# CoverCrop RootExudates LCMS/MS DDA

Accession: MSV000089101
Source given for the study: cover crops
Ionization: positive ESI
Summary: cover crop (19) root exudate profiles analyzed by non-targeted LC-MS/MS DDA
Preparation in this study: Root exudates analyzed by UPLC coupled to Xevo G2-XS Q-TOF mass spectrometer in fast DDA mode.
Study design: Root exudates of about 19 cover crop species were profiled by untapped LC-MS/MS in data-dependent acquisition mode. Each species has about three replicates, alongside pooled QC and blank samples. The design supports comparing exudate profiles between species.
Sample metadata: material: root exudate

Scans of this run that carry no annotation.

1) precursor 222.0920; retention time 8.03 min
1) (57.0322, 10%)
2) (69.0734, 9%)
3) (71.0872, 7%)
4) (95.0822, 7%)
5) (97.9685, 18%)
6) (98.0648, 11%)
7) (98.9022, 7%)
8) (99.9341, 8%)
9) (103.0582, 9%)
10) (104.0557, 9%)
11) (107.0850, 22%)
12) (111.0470, 12%)
13) (115.0556, 9%)
14) (129.0477, 8%)
15) (133.1112, 14%)
16) (139.0262, 7%)
17) (139.0687, 12%)
18) (139.9400, 7%)
19) (140.9659, 7%)
20) (152.0554, 9%)
21) (164.1022, 11%)
22) (176.0618, 8%)
23) (191.0771, 7%)
24) (193.0944, 8%)
25) (207.1060, 100%)
26) (207.1588, 7%)
27) (208.1121, 31%)
28) (220.1089, 7%)

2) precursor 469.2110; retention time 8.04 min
1) (109.0983, 4%)
2) (125.0988, 4%)
3) (158.9940, 4%)
4) (202.1072, 5%)
5) (210.1949, 5%)
6) (230.1172, 4%)
7) (252.0040, 5%)
8) (273.1178, 6%)
9) (290.1165, 10%)
10) (292.2096, 6%)
11) (293.1608, 9%)
12) (299.0491, 5%)
13) (309.1492, 5%)
14) (321.1650, 5%)
15) (341.1341, 6%)
16) (347.0978, 5%)
17) (351.1409, 15%)
18) (351.1558, 10%)
19) (385.0927, 5%)
20) (411.2055, 100%)
21) (412.1890, 16%)
22) (413.1967, 12%)
23) (423.0800, 6%)
24) (423.2336, 9%)
25) (424.3406, 9%)
26) (426.0632, 5%)
27) (428.3105, 7%)
28) (429.2391, 5%)

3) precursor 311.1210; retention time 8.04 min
1) (83.0921, 10%)
2) (107.0828, 11%)
3) (117.0715, 11%)
4) (121.1028, 26%)
5) (133.1007, 10%)
6) (135.0771, 9%)
7) (135.0846, 24%)
8) (135.1223, 15%)
9) (137.0966, 15%)
10) (149.1315, 14%)
11) (159.1146, 46%)
12) (163.0860, 22%)
13) (163.1245, 9%)
14) (170.0663, 11%)
15) (177.1319, 100%)
16) (178.1325, 17%)
17) (187.1077, 14%)
18) (205.1216, 53%)
19) (211.1116, 20%)
20) (211.1210, 15%)
21) (220.0856, 12%)
22) (224.1423, 10%)
23) (228.0974, 11%)
24) (248.0790, 10%)
25) (253.1340, 11%)
26) (265.1201, 19%)
27) (294.2110, 10%)
28) (294.2275, 27%)

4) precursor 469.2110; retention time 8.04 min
1) (97.0707, 19%)
2) (102.0670, 15%)
3) (137.0215, 19%)
4) (149.0236, 18%)
5) (159.1263, 18%)
6) (205.0540, 21%)
7) (208.9863, 24%)
8) (253.0889, 15%)
9) (255.1123, 27%)
10) (257.2049, 20%)
11) (293.2668, 26%)
12) (305.0594, 21%)
13) (307.1458, 15%)
14) (351.1354, 40%)
15) (351.1514, 71%)
16) (359.1277, 27%)
17) (367.0654, 18%)
18) (369.1675, 15%)
19) (373.2740, 18%)
20) (410.2260, 15%)
21) (411.1567, 22%)
22) (411.1928, 89%)
23) (411.2096, 100%)
24) (411.4559, 17%)
25) (412.2047, 82%)
26) (429.1871, 17%)
27) (429.2301, 18%)
28) (437.1190, 16%)

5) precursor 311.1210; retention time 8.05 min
1) (107.0564, 12%)
2) (107.0851, 16%)
3) (107.0928, 22%)
4) (112.0889, 8%)
5) (113.0584, 19%)
6) (121.1000, 48%)
7) (134.1025, 12%)
8) (135.0852, 48%)
9) (135.1205, 19%)
10) (142.1677, 10%)
11) (149.0963, 28%)
12) (149.1333, 22%)
13) (159.0840, 9%)
14) (159.1093, 10%)
15) (159.1189, 16%)
16) (159.1309, 9%)
17) (160.1271, 14%)
18) (177.1301, 100%)
19) (183.1470, 11%)
20) (187.1248, 9%)
21) (204.1800, 13%)
22) (205.1199, 20%)
23) (205.1349, 28%)
24) (249.1087, 10%)
25) (279.1758, 10%)
26) (294.2015, 12%)
27) (294.2180, 14%)
28) (294.2299, 28%)

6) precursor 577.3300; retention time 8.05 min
1) (101.0235, 45%)
2) (133.0891, 55%)
3) (184.0648, 62%)
4) (207.0724, 45%)
5) (279.2090, 72%)
6) (309.1169, 49%)
7) (319.0374, 70%)
8) (345.6674, 57%)
9) (352.1010, 83%)
10) (369.2475, 51%)
11) (377.9416, 79%)
12) (395.7417, 51%)
13) (397.3205, 66%)
14) (401.9907, 53%)
15) (405.9794, 49%)
16) (412.1146, 47%)
17) (419.2264, 79%)
18) (449.1673, 57%)
19) (466.0549, 75%)
20) (472.2518, 51%)
21) (481.2915, 64%)
22) (518.9670, 45%)
23) (527.8038, 83%)
24) (531.2007, 91%)
25) (533.2144, 100%)
26) (542.2589, 55%)
27) (560.4281, 47%)
28) (561.3250, 49%)

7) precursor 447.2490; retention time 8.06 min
1) (147.1027, 62%)
2) (189.1115, 73%)
3) (195.1335, 58%)
4) (213.0967, 53%)
5) (222.1471, 87%)
6) (245.1851, 91%)
7) (246.9963, 64%)
8) (261.1375, 58%)
9) (262.0730, 64%)
10) (265.9401, 73%)
11) (282.8846, 58%)
12) (285.8845, 87%)
13) (287.1984, 62%)
14) (293.0150, 69%)
15) (313.6686, 76%)
16) (327.1348, 56%)
17) (328.0634, 56%)
18) (332.0765, 69%)
19) (347.0660, 69%)
20) (361.1774, 100%)
21) (364.0250, 53%)
22) (387.1541, 60%)
23) (389.2466, 98%)
24) (390.2097, 62%)
25) (405.2167, 73%)
26) (409.2643, 53%)
27) (412.1976, 78%)
28) (419.1570, 73%)

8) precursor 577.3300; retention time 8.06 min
1) (81.0703, 51%)
2) (89.0538, 31%)
3) (133.0858, 57%)
4) (139.9141, 29%)
5) (207.0727, 58%)
6) (221.1281, 35%)
7) (265.1079, 66%)
8) (311.6689, 32%)
9) (318.9911, 40%)
10) (347.1086, 100%)
11) (353.1401, 37%)
12) (371.1931, 43%)
13) (372.2101, 72%)
14) (372.2808, 40%)
15) (384.2690, 31%)
16) (390.1455, 32%)
17) (443.2443, 46%)
18) (462.2105, 31%)
19) (477.1659, 35%)
20) (479.2724, 37%)
21) (484.6691, 45%)
22) (509.1302, 66%)
23) (521.1140, 31%)
24) (532.2491, 31%)
25) (536.3134, 38%)
26) (543.9652, 38%)
27) (549.2121, 62%)
28) (549.2992, 42%)

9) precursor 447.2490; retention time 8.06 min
1) (101.1171, 30%)
2) (117.0719, 42%)
3) (133.1042, 37%)
4) (144.1426, 30%)
5) (149.0213, 30%)
6) (161.1096, 55%)
7) (173.0587, 34%)
8) (173.0864, 42%)
9) (175.1448, 39%)
10) (185.0078, 36%)
11) (223.1829, 36%)
12) (237.1442, 42%)
13) (262.1144, 30%)
14) (271.0484, 39%)
15) (292.9883, 34%)
16) (303.0996, 92%)
17) (325.1797, 30%)
18) (347.1295, 40%)
19) (368.1852, 42%)
20) (375.1710, 34%)
21) (384.1463, 33%)
22) (388.1265, 48%)
23) (388.2580, 40%)
24) (393.1454, 33%)
25) (407.0476, 34%)
26) (411.2896, 52%)
27) (411.7202, 37%)
28) (429.2035, 100%)

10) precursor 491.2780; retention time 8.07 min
1) (116.0633, 73%)
2) (167.0491, 63%)
3) (189.0173, 56%)
4) (201.1468, 81%)
5) (235.1418, 56%)
6) (243.0124, 56%)
7) (246.1867, 51%)
8) (253.1026, 49%)
9) (260.0472, 49%)
10) (265.1115, 46%)
11) (286.0735, 56%)
12) (289.9321, 46%)
13) (344.0810, 81%)
14) (392.1579, 51%)
15) (409.1189, 100%)
16) (409.1899, 81%)
17) (410.0479, 49%)
18) (410.3206, 56%)
19) (424.7343, 54%)
20) (442.1114, 59%)
21) (442.3082, 49%)
22) (448.2618, 61%)
23) (450.2507, 56%)
24) (451.1931, 51%)
25) (452.1728, 54%)
26) (459.2750, 93%)
27) (460.0482, 90%)
28) (474.3181, 68%)

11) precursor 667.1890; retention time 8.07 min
1) (73.0672, 56%)
2) (107.0864, 32%)
3) (133.0869, 33%)
4) (160.0704, 40%)
5) (257.1671, 46%)
6) (271.0954, 57%)
7) (319.1032, 33%)
8) (334.1751, 42%)
9) (354.2539, 46%)
10) (364.1093, 35%)
11) (373.2154, 49%)
12) (375.1384, 35%)
13) (389.2603, 33%)
14) (414.2040, 89%)
15) (421.1548, 61%)
16) (439.2316, 58%)
17) (439.3069, 43%)
18) (468.2175, 42%)
19) (471.1713, 46%)
20) (511.1945, 39%)
21) (522.1974, 38%)
22) (551.2695, 35%)
23) (571.8976, 100%)
24) (625.3095, 33%)
25) (627.2854, 35%)
26) (639.3367, 42%)
27) (647.7014, 36%)
28) (649.3067, 42%)

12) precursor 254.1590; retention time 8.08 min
1) (69.0365, 42%)
2) (70.9826, 25%)
3) (79.0591, 34%)
4) (84.9604, 25%)
5) (109.0688, 25%)
6) (109.1018, 46%)
7) (114.0325, 25%)
8) (115.0479, 19%)
9) (120.0317, 19%)
10) (123.0812, 21%)
11) (123.1181, 33%)
12) (123.1252, 24%)
13) (132.0305, 20%)
14) (132.0382, 21%)
15) (144.0905, 20%)
16) (148.0509, 86%)
17) (158.1008, 24%)
18) (164.0562, 38%)
19) (171.0320, 100%)
20) (171.0446, 55%)
21) (171.1039, 45%)
22) (181.1141, 22%)
23) (184.1140, 33%)
24) (195.0267, 21%)
25) (197.0460, 29%)
26) (225.0469, 27%)
27) (227.0535, 31%)
28) (238.1588, 23%)

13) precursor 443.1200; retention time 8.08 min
1) (73.0350, 48%)
2) (127.0360, 47%)
3) (167.0422, 45%)
4) (194.0104, 66%)
5) (204.0475, 52%)
6) (231.0316, 44%)
7) (241.1605, 50%)
8) (244.0624, 44%)
9) (247.0988, 86%)
10) (247.1082, 53%)
11) (251.1336, 66%)
12) (276.1352, 48%)
13) (303.1705, 100%)
14) (307.1825, 71%)
15) (309.2098, 45%)
16) (338.1500, 40%)
17) (349.2039, 40%)
18) (365.2321, 48%)
19) (374.1039, 61%)
20) (397.1910, 50%)
21) (402.1604, 40%)
22) (402.1836, 60%)
23) (403.0891, 47%)
24) (409.7448, 50%)
25) (415.0919, 42%)
26) (425.1807, 89%)
27) (429.6512, 40%)
28) (435.9843, 66%)

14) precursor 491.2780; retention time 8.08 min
1) (95.0862, 36%)
2) (103.0782, 45%)
3) (135.0804, 60%)
4) (168.0874, 36%)
5) (187.0080, 44%)
6) (208.0894, 45%)
7) (210.1882, 49%)
8) (236.1386, 58%)
9) (240.1042, 53%)
10) (250.1423, 40%)
11) (308.7639, 44%)
12) (317.0769, 100%)
13) (348.1580, 42%)
14) (358.1690, 38%)
15) (360.1406, 51%)
16) (364.2094, 67%)
17) (367.8074, 44%)
18) (390.9111, 49%)
19) (409.0872, 60%)
20) (410.2751, 42%)
21) (411.2654, 40%)
22) (445.1640, 38%)
23) (445.2035, 53%)
24) (450.2333, 67%)
25) (464.2180, 55%)
26) (464.5547, 38%)
27) (469.1785, 49%)
28) (474.3789, 60%)

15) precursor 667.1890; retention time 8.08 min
1) (207.0685, 13%)
2) (309.1348, 5%)
3) (326.1537, 5%)
4) (345.0929, 4%)
5) (347.1180, 4%)
6) (347.1770, 4%)
7) (355.0735, 6%)
8) (367.0832, 4%)
9) (389.6992, 6%)
10) (413.1259, 6%)
11) (442.1818, 4%)
12) (453.1214, 4%)
13) (454.1280, 4%)
14) (471.1721, 12%)
15) (481.2690, 5%)
16) (490.1618, 4%)
17) (496.4249, 4%)
18) (517.1671, 5%)
19) (530.7712, 8%)
20) (540.2877, 7%)
21) (566.9809, 5%)
22) (574.2984, 4%)
23) (576.2650, 4%)
24) (581.3119, 6%)
25) (610.1719, 4%)
26) (643.2935, 4%)
27) (647.6682, 8%)
28) (667.1980, 100%)

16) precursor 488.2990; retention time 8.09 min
1) (100.1090, 73%)
2) (100.1153, 100%)
3) (139.0008, 18%)
4) (199.1625, 24%)
5) (207.1518, 18%)
6) (209.0598, 21%)
7) (229.1358, 33%)
8) (235.1513, 21%)
9) (236.1344, 37%)
10) (264.9693, 18%)
11) (267.1726, 21%)
12) (286.1417, 27%)
13) (297.1699, 21%)
14) (306.0406, 22%)
15) (315.1653, 18%)
16) (326.3768, 26%)
17) (342.2003, 52%)
18) (342.2233, 18%)
19) (343.2499, 40%)
20) (347.1506, 32%)
21) (364.1360, 31%)
22) (366.1479, 27%)
23) (368.2592, 21%)
24) (406.2031, 20%)
25) (412.1414, 30%)
26) (430.1910, 29%)
27) (470.1516, 21%)
28) (471.2798, 32%)

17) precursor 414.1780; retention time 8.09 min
1) (85.0653, 62%)
2) (119.0149, 40%)
3) (123.0434, 64%)
4) (123.0762, 55%)
5) (134.0900, 40%)
6) (171.1052, 45%)
7) (191.1017, 49%)
8) (210.0913, 49%)
9) (220.9760, 42%)
10) (223.1783, 47%)
11) (224.1699, 100%)
12) (231.1432, 49%)
13) (252.0817, 65%)
14) (258.2120, 55%)
15) (263.1202, 60%)
16) (272.2409, 47%)
17) (298.0449, 49%)
18) (298.1635, 71%)
19) (302.1018, 49%)
20) (303.1049, 45%)
21) (305.2191, 49%)
22) (325.2743, 75%)
23) (332.1711, 45%)
24) (341.0982, 44%)
25) (341.1284, 73%)
26) (373.1759, 64%)
27) (373.2192, 67%)
28) (374.1783, 44%)

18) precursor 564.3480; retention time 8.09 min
1) (125.0615, 37%)
2) (177.0840, 85%)
3) (211.0667, 100%)
4) (245.1362, 35%)
5) (246.1534, 40%)
6) (250.0278, 39%)
7) (280.1078, 47%)
8) (286.1599, 44%)
9) (315.1590, 45%)
10) (349.2406, 60%)
11) (353.2444, 81%)
12) (363.2773, 40%)
13) (364.1378, 35%)
14) (365.2465, 35%)
15) (365.7064, 40%)
16) (387.1444, 40%)
17) (392.0789, 39%)
18) (419.0916, 45%)
19) (435.7310, 60%)
20) (438.3694, 40%)
21) (441.8225, 39%)
22) (452.7626, 40%)
23) (502.2934, 45%)
24) (513.8441, 39%)
25) (522.3007, 68%)
26) (536.7712, 37%)
27) (546.3201, 39%)
28) (553.2496, 44%)

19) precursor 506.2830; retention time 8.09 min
1) (140.0597, 33%)
2) (180.1402, 59%)
3) (207.0641, 53%)
4) (211.1618, 38%)
5) (219.1054, 45%)
6) (226.1117, 38%)
7) (264.1172, 35%)
8) (265.1128, 48%)
9) (283.2283, 85%)
10) (285.9068, 42%)
11) (292.1311, 38%)
12) (298.1839, 38%)
13) (315.1497, 67%)
14) (317.1906, 41%)
15) (321.0552, 38%)
16) (339.2348, 65%)
17) (369.0918, 35%)
18) (374.0405, 36%)
19) (383.1826, 39%)
20) (408.2698, 50%)
21) (417.7572, 36%)
22) (420.7528, 45%)
23) (435.7902, 36%)
24) (445.3416, 41%)
25) (463.2941, 35%)
26) (465.1041, 64%)
27) (489.3121, 100%)
28) (497.7639, 38%)

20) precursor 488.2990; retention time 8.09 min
1) (100.1082, 31%)
2) (100.1169, 100%)
3) (101.1146, 23%)
4) (135.1079, 22%)
5) (143.0352, 14%)
6) (194.8486, 13%)
7) (217.0995, 15%)
8) (217.1746, 18%)
9) (225.0961, 18%)
10) (301.1607, 12%)
11) (317.2257, 18%)
12) (332.2377, 14%)
13) (343.0977, 41%)
14) (347.1456, 20%)
15) (347.1555, 45%)
16) (347.1747, 14%)
17) (366.7994, 16%)
18) (388.1821, 14%)
19) (389.9506, 13%)
20) (415.1421, 18%)
21) (415.2425, 19%)
22) (420.2331, 12%)
23) (433.1165, 14%)
24) (434.1531, 13%)
25) (436.3139, 13%)
26) (448.2749, 17%)
27) (464.2658, 12%)
28) (488.3023, 65%)

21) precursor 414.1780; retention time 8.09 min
1) (113.0824, 60%)
2) (119.0865, 47%)
3) (121.0302, 60%)
4) (133.0822, 37%)
5) (150.0324, 100%)
6) (152.0389, 53%)
7) (179.9900, 88%)
8) (188.1006, 39%)
9) (191.1129, 75%)
10) (218.1583, 53%)
11) (221.0576, 42%)
12) (232.0977, 40%)
13) (245.7921, 53%)
14) (268.2153, 40%)
15) (288.0977, 46%)
16) (291.1069, 49%)
17) (298.0572, 39%)
18) (301.0288, 58%)
19) (314.1837, 49%)
20) (331.1805, 49%)
21) (337.2088, 65%)
22) (356.0978, 46%)
23) (373.2361, 74%)
24) (374.9472, 42%)
25) (379.2115, 53%)
26) (397.1852, 44%)
27) (397.2825, 37%)
28) (400.1504, 47%)

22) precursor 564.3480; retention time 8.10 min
1) (114.0918, 47%)
2) (126.1028, 42%)
3) (154.1609, 44%)
4) (228.1610, 40%)
5) (241.1652, 51%)
6) (253.1650, 64%)
7) (256.2115, 40%)
8) (276.2021, 38%)
9) (287.1699, 73%)
10) (292.1809, 44%)
11) (315.1625, 65%)
12) (341.0688, 45%)
13) (365.2066, 42%)
14) (393.2264, 40%)
15) (396.1891, 42%)
16) (440.9161, 89%)
17) (441.8232, 40%)
18) (445.1371, 69%)
19) (463.2354, 42%)
20) (464.0146, 75%)
21) (487.0458, 60%)
22) (491.1916, 44%)
23) (502.3984, 100%)
24) (523.0831, 42%)
25) (527.8693, 40%)
26) (529.3649, 73%)
27) (529.4403, 44%)
28) (536.7505, 40%)

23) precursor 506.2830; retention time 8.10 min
1) (119.0768, 46%)
2) (123.1279, 44%)
3) (145.0854, 57%)
4) (167.1048, 41%)
5) (171.1049, 35%)
6) (177.0856, 31%)
7) (283.2166, 40%)
8) (295.1788, 49%)
9) (327.0464, 31%)
10) (333.0107, 49%)
11) (334.2082, 100%)
12) (342.2505, 35%)
13) (351.1407, 35%)
14) (359.2006, 35%)
15) (374.2365, 38%)
16) (378.2466, 73%)
17) (379.7906, 49%)
18) (381.1194, 49%)
19) (389.2278, 65%)
20) (396.2840, 37%)
21) (405.2868, 31%)
22) (419.1223, 50%)
23) (445.1186, 62%)
24) (469.2839, 68%)
25) (471.2003, 34%)
26) (479.2135, 31%)
27) (489.1864, 32%)
28) (497.7261, 41%)

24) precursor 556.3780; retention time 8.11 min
1) (115.0759, 100%)
2) (117.0772, 19%)
3) (117.0938, 65%)
4) (119.0509, 21%)
5) (142.0666, 20%)
6) (219.0908, 22%)
7) (236.1403, 32%)
8) (278.1883, 16%)
9) (284.0955, 18%)
10) (286.2200, 21%)
11) (300.0987, 21%)
12) (317.1112, 53%)
13) (366.2000, 17%)
14) (373.1691, 20%)
15) (380.1809, 16%)
16) (402.9652, 27%)
17) (418.2440, 24%)
18) (430.2564, 16%)
19) (450.3400, 20%)
20) (455.0906, 17%)
21) (471.1956, 16%)
22) (479.7320, 26%)
23) (480.1170, 17%)
24) (480.2568, 17%)
25) (516.2352, 18%)
26) (516.2997, 16%)
27) (539.2323, 19%)
28) (539.4480, 32%)

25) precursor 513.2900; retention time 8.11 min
1) (82.0728, 56%)
2) (89.0617, 44%)
3) (123.0468, 38%)
4) (142.9380, 54%)
5) (244.1314, 33%)
6) (248.1636, 40%)
7) (249.1971, 100%)
8) (252.1342, 35%)
9) (266.0978, 57%)
10) (279.1397, 38%)
11) (289.1322, 51%)
12) (289.1429, 44%)
13) (306.0682, 51%)
14) (315.1282, 33%)
15) (316.1783, 51%)
16) (348.0630, 33%)
17) (375.2447, 35%)
18) (400.6554, 33%)
19) (407.2469, 35%)
20) (414.2464, 33%)
21) (416.2386, 59%)
22) (429.2037, 33%)
23) (439.2088, 46%)
24) (442.2826, 44%)
25) (453.2249, 35%)
26) (473.2043, 52%)
27) (495.3460, 81%)
28) (511.2163, 57%)

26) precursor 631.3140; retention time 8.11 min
1) (89.0678, 47%)
2) (112.1140, 44%)
3) (147.1050, 100%)
4) (147.1143, 47%)
5) (172.1382, 64%)
6) (214.0953, 51%)
7) (252.1379, 47%)
8) (263.0956, 42%)
9) (299.2128, 67%)
10) (304.1765, 47%)
11) (333.0866, 42%)
12) (353.7846, 71%)
13) (366.1927, 47%)
14) (382.0482, 56%)
15) (392.1809, 42%)
16) (422.1780, 44%)
17) (427.3658, 67%)
18) (432.2054, 78%)
19) (433.2341, 60%)
20) (465.3605, 49%)
21) (516.4392, 60%)
22) (520.7540, 67%)
23) (549.2523, 51%)
24) (572.3222, 51%)
25) (578.3224, 60%)
26) (580.3228, 49%)
27) (614.2554, 47%)
28) (623.3235, 64%)

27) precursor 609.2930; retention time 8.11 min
1) (138.1254, 13%)
2) (199.0653, 14%)
3) (215.0283, 12%)
4) (215.1879, 13%)
5) (225.1120, 13%)
6) (227.0784, 16%)
7) (229.0426, 11%)
8) (265.1018, 17%)
9) (265.1090, 11%)
10) (277.1072, 19%)
11) (335.2184, 12%)
12) (340.2077, 13%)
13) (346.0686, 19%)
14) (355.0602, 12%)
15) (382.2010, 11%)
16) (391.3314, 11%)
17) (403.1848, 13%)
18) (428.2673, 100%)
19) (480.7611, 15%)
20) (482.3305, 18%)
21) (497.7252, 12%)
22) (510.2704, 16%)
23) (525.1698, 16%)
24) (528.8434, 12%)
25) (529.1133, 17%)
26) (573.3065, 13%)
27) (580.2743, 13%)
28) (597.9276, 13%)

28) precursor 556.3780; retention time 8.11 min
1) (59.0529, 66%)
2) (115.0748, 58%)
3) (117.0918, 81%)
4) (169.1608, 53%)
5) (173.1032, 60%)
6) (175.1280, 60%)
7) (176.1369, 58%)
8) (252.0610, 73%)
9) (259.2113, 40%)
10) (266.1260, 39%)
11) (278.1920, 39%)
12) (313.2198, 53%)
13) (315.2172, 39%)
14) (316.1484, 37%)
15) (332.1509, 89%)
16) (357.6641, 48%)
17) (358.1306, 42%)
18) (359.2206, 37%)
19) (387.1469, 42%)
20) (415.9704, 48%)
21) (472.9780, 58%)
22) (479.1170, 48%)
23) (495.2741, 40%)
24) (515.2340, 42%)
25) (516.1792, 63%)
26) (518.3065, 100%)
27) (528.2875, 45%)
28) (541.2667, 42%)

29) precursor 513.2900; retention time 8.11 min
1) (91.0546, 18%)
2) (100.1196, 26%)
3) (131.0850, 15%)
4) (133.0855, 39%)
5) (142.9493, 16%)
6) (151.0728, 15%)
7) (205.1116, 17%)
8) (212.1328, 17%)
9) (219.1081, 18%)
10) (242.1855, 37%)
11) (253.0816, 15%)
12) (328.9891, 19%)
13) (336.6830, 18%)
14) (381.2515, 16%)
15) (405.1270, 16%)
16) (423.2962, 19%)
17) (433.1396, 39%)
18) (436.8104, 18%)
19) (436.8250, 18%)
20) (446.2323, 19%)
21) (449.2325, 17%)
22) (453.3260, 23%)
23) (456.1540, 18%)
24) (472.1973, 30%)
25) (476.2139, 25%)
26) (478.1963, 18%)
27) (496.3556, 16%)
28) (513.2928, 100%)

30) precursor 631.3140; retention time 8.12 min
1) (141.0942, 52%)
2) (187.0340, 40%)
3) (256.1551, 52%)
4) (256.1653, 41%)
5) (269.0930, 54%)
6) (323.1613, 71%)
7) (324.1350, 49%)
8) (383.0789, 38%)
9) (387.1377, 92%)
10) (395.2692, 54%)
11) (399.1009, 40%)
12) (401.1230, 44%)
13) (401.2028, 100%)
14) (409.1085, 43%)
15) (413.0931, 40%)
16) (413.6639, 40%)
17) (442.0715, 48%)
18) (448.1829, 38%)
19) (457.2367, 42%)
20) (466.3946, 54%)
21) (472.2000, 46%)
22) (480.2278, 38%)
23) (481.3225, 41%)
24) (513.2364, 40%)
25) (543.1232, 40%)
26) (549.9358, 70%)
27) (602.2982, 52%)
28) (610.7037, 40%)
